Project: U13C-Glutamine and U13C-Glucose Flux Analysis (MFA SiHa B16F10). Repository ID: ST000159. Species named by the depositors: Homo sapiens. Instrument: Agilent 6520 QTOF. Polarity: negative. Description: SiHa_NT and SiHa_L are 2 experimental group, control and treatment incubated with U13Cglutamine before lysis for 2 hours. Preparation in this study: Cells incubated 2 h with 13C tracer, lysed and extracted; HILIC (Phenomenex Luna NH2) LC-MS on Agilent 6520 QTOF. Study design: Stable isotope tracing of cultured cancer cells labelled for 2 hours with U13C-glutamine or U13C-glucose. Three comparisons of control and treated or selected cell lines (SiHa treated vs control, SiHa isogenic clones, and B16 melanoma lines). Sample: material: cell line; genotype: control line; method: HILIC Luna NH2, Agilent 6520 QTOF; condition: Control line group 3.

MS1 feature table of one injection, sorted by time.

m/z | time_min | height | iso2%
445.200 | 10.15 | 2.4e3 | -
144.030 | 10.17 | 1.6e3 | -
88.041 | 10.19 | 3.2e3 | -
819.595 | 10.20 | 1.2e3 | -
304.063 | 10.22 | 1.9e3 | -
392.070 | 10.24 | 1.1e3 | -
287.141 | 10.25 | 3.5e3 | -
157.122 | 10.25 | 1.7e3 | -
406.161 | 10.25 | 1.0e3 | -
217.082 | 10.27 | 2.3e3 | -
174.957 | 10.27 | 1.4e3 | -
144.065 | 10.27 | 1.3e3 | -
818.591 | 10.29 | 2.1e3 | -
137.035 | 10.29 | 1.9e3 | -
356.102 | 10.29 | 1.6e3 | -
804.601 | 10.30 | 3.4e3 | -
347.138 | 10.30 | 1.1e3 | -
156.065 | 10.30 | 1.0e3 | -
225.068 | 10.32 | 1.0e3 | -
331.112 | 10.34 | 2.7e3 | -
235.183 | 10.34 | 1.1e3 | -
134.047 | 10.35 | 3.1e3 | -
194.053 | 10.35 | 1.2e3 | -
340.106 | 10.35 | 1.1e3 | -
225.063 | 10.35 | 1.1e3 | -
180.066 | 10.35 | 9.9e2 | -
288.067 | 10.37 | 1.1e3 | -
274.051 | 10.39 | 1.9e3 | -
221.055 | 10.39 | 1.8e3 | -
177.043 | 10.39 | 1.4e3 | -
391.110 | 10.39 | 1.2e3 | -
296.081 | 10.40 | 1.4e3 | -
210.931 | 10.40 | 1.3e3 | -
790.563 | 10.40 | 1.1e3 | -
406.157 | 10.40 | 1.1e3 | -
830.623 | 10.42 | 1.1e3 | -
832.608 | 10.44 | 1.6e3 | -
325.026 | 10.44 | 1.6e3 | -
844.606 | 10.44 | 1.1e3 | -
211.071 | 10.45 | 1.2e3 | -
389.122 | 10.45 | 1.1e3 | -
275.106 | 10.47 | 1.4e3 | -
248.046 | 10.47 | 1.1e3 | -
116.070 | 10.49 | 2.1e3 | -
140.015 | 10.49 | 1.2e3 | -
391.106 | 10.49 | 1.1e3 | -
701.527 | 10.50 | 1.1e3 | -
195.042 | 10.54 | 3.0e3 | -
272.113 | 10.54 | 1.8e3 | -
98.025 | 10.54 | 1.4e3 | -
192.068 | 10.55 | 1.2e3 | -
320.011 | 10.57 | 1.4e3 | -
72.046 | 10.57 | 1.3e3 | -
173.056 | 10.57 | 1.1e3 | -
389.116 | 10.57 | 1.1e3 | -
192.025 | 10.57 | 1.1e3 | -
280.134 | 10.59 | 2.0e3 | -
104.035 | 10.59 | 1.1e3 | -
203.067 | 10.60 | 1.1e3 | -
272.116 | 10.62 | 1.9e3 | -
325.030 | 10.62 | 1.6e3 | -
210.927 | 10.62 | 1.1e3 | -
280.131 | 10.64 | 2.2e3 | -
211.065 | 10.65 | 1.3e3 | -
329.091 | 10.65 | 1.1e3 | -
232.923 | 10.69 | 3.5e3 | -
168.027 | 10.69 | 1.2e3 | -
136.937 | 10.72 | 2.5e3 | -
356.101 | 10.72 | 1.1e3 | -
174.956 | 10.75 | 1.9e3 | -
286.912 | 10.75 | 1.3e3 | -
174.059 | 10.75 | 1.1e3 | -
289.065 | 10.77 | 1.5e3 | -
174.953 | 10.77 | 1.4e3 | -
274.053 | 10.77 | 1.2e3 | -
233.045 | 10.82 | 1.6e3 | -
138.943 | 10.84 | 1.4e3 | -
331.104 | 10.84 | 1.2e3 | -
273.628 | 10.87 | 3.5e3 | -
98.952 | 10.87 | 1.4e3 | -
216.021 | 10.89 | 2.8e3 | -
156.953 | 10.89 | 2.2e3 | -
134.973 | 10.89 | 1.4e3 | -
331.266 | 10.89 | 1.2e3 | -
155.946 | 10.89 | 1.1e3 | -
230.920 | 10.89 | 1.0e3 | -
228.931 | 10.90 | 2.8e3 | -
274.125 | 10.90 | 1.9e3 | -
152.937 | 10.90 | 1.4e3 | -
274.051 | 10.90 | 1.1e3 | -
194.939 | 10.92 | 3.2e3 | -
177.035 | 10.92 | 2.9e3 | -
176.928 | 10.92 | 1.4e3 | -
211.057 | 10.92 | 1.3e3 | -
254.960 | 10.94 | 3.6e3 | -
122.967 | 10.94 | 2.1e3 | -
806.987 | 10.94 | 1.7e3 | -
130.087 | 10.94 | 1.0e3 | -
230.923 | 10.94 | 9.9e2 | -
334.895 | 10.95 | 1.7e3 | -
352.860 | 10.95 | 1.5e3 | -
336.908 | 10.95 | 1.3e3 | -
321.132 | 10.95 | 1.1e3 | -
282.008 | 10.95 | 1.1e3 | -
254.906 | 10.95 | 1.0e3 | -
294.903 | 10.97 | 3.1e3 | -
400.865 | 10.97 | 1.3e3 | -
246.898 | 10.97 | 1.1e3 | -
174.955 | 10.99 | 1.3e3 | -
286.906 | 10.99 | 1.1e3 | -
304.933 | 11.00 | 1.1e3 | -
400.869 | 11.00 | 1.0e3 | -
173.957 | 11.02 | 1.9e3 | -
236.065 | 11.02 | 1.6e3 | -
358.888 | 11.02 | 1.4e3 | -
336.903 | 11.02 | 1.4e3 | -
171.138 | 11.02 | 1.2e3 | -
232.926 | 11.04 | 2.8e3 | -
258.047 | 11.04 | 1.6e3 | -
164.971 | 11.04 | 1.4e3 | -
156.028 | 11.05 | 1.2e3 | -
178.981 | 11.05 | 1.1e3 | -
310.934 | 11.07 | 1.8e3 | -
196.071 | 11.07 | 1.3e3 | -
164.977 | 11.09 | 1.6e3 | -
90.020 | 11.09 | 1.4e3 | -
222.932 | 11.09 | 1.2e3 | -
321.128 | 11.10 | 1.6e3 | -
238.960 | 11.12 | 1.4e3 | -
174.057 | 11.12 | 1.0e3 | -
258.050 | 11.14 | 1.7e3 | -
522.927 | 11.14 | 1.6e3 | -
320.965 | 11.14 | 1.3e3 | -
320.078 | 11.14 | 1.1e3 | -
304.938 | 11.15 | 1.8e3 | -
392.936 | 11.15 | 1.5e3 | -
526.971 | 11.15 | 1.1e3 | -
339.046 | 11.15 | 1.0e3 | -
443.134 | 11.17 | 2.3e3 | -
340.050 | 11.17 | 1.1e3 | -
120.033 | 11.17 | 1.1e3 | -
221.052 | 11.19 | 2.6e3 | -
302.951 | 11.19 | 1.1e3 | -
604.921 | 11.20 | 1.1e3 | -
238.081 | 11.22 | 1.8e3 | -
238.956 | 11.22 | 1.4e3 | -
336.959 | 11.22 | 1.2e3 | -
238.078 | 11.24 | 1.7e3 | -
568.882 | 11.24 | 1.0e3 | -
440.939 | 11.25 | 2.8e3 | -
217.101 | 11.25 | 2.2e3 | -
632.946 | 11.25 | 1.5e3 | -
546.901 | 11.25 | 1.1e3 | -
320.082 | 11.27 | 1.6e3 | -
211.073 | 11.27 | 1.2e3 | -
982.994 | 11.29 | 1.4e3 | -
396.969 | 11.29 | 1.3e3 | -
462.107 | 11.29 | 1.2e3 | -
302.948 | 11.30 | 1.2e3 | -
762.948 | 11.32 | 1.3e3 | -
384.952 | 11.32 | 1.1e3 | -
380.104 | 11.35 | 2.0e3 | -
468.940 | 11.35 | 1.9e3 | -
732.880 | 11.35 | 1.4e3 | -
548.948 | 11.35 | 1.2e3 | -
814.870 | 11.35 | 1.1e3 | -
958.961 | 11.35 | 1.0e3 | -
522.945 | 11.39 | 2.6e3 | -
120.035 | 11.39 | 1.1e3 | -
272.101 | 11.40 | 1.3e3 | -
451.160 | 11.40 | 1.2e3 | -
446.962 | 11.40 | 1.2e3 | -
466.953 | 11.42 | 1.5e3 | -
528.951 | 11.42 | 1.2e3 | -
630.938 | 11.42 | 1.1e3 | -
143.021 | 11.44 | 3.2e3 | -
550.942 | 11.44 | 2.0e3 | -
200.053 | 11.44 | 1.6e3 | -
165.041 | 11.44 | 1.3e3 | -
272.105 | 11.44 | 1.2e3 | -
291.099 | 11.44 | 1.2e3 | -
622.891 | 11.44 | 1.2e3 | -
546.909 | 11.44 | 1.2e3 | -
451.980 | 11.44 | 1.1e3 | -
305.179 | 11.44 | 1.1e3 | -
386.941 | 11.45 | 2.0e3 | -
956.948 | 11.45 | 2.0e3 | -
373.006 | 11.45 | 1.0e3 | -
235.181 | 11.47 | 2.3e3 | -
255.232 | 11.49 | 2.0e3 | -
330.994 | 11.49 | 1.4e3 | -
479.173 | 11.49 | 1.1e3 | -
193.054 | 11.50 | 3.7e3 | -
289.069 | 11.50 | 1.4e3 | -
443.136 | 11.50 | 1.2e3 | -
444.975 | 11.52 | 3.1e3 | -
716.928 | 11.52 | 1.9e3 | -
874.900 | 11.52 | 1.8e3 | -
307.113 | 11.52 | 1.3e3 | -
493.310 | 11.52 | 1.0e3 | -
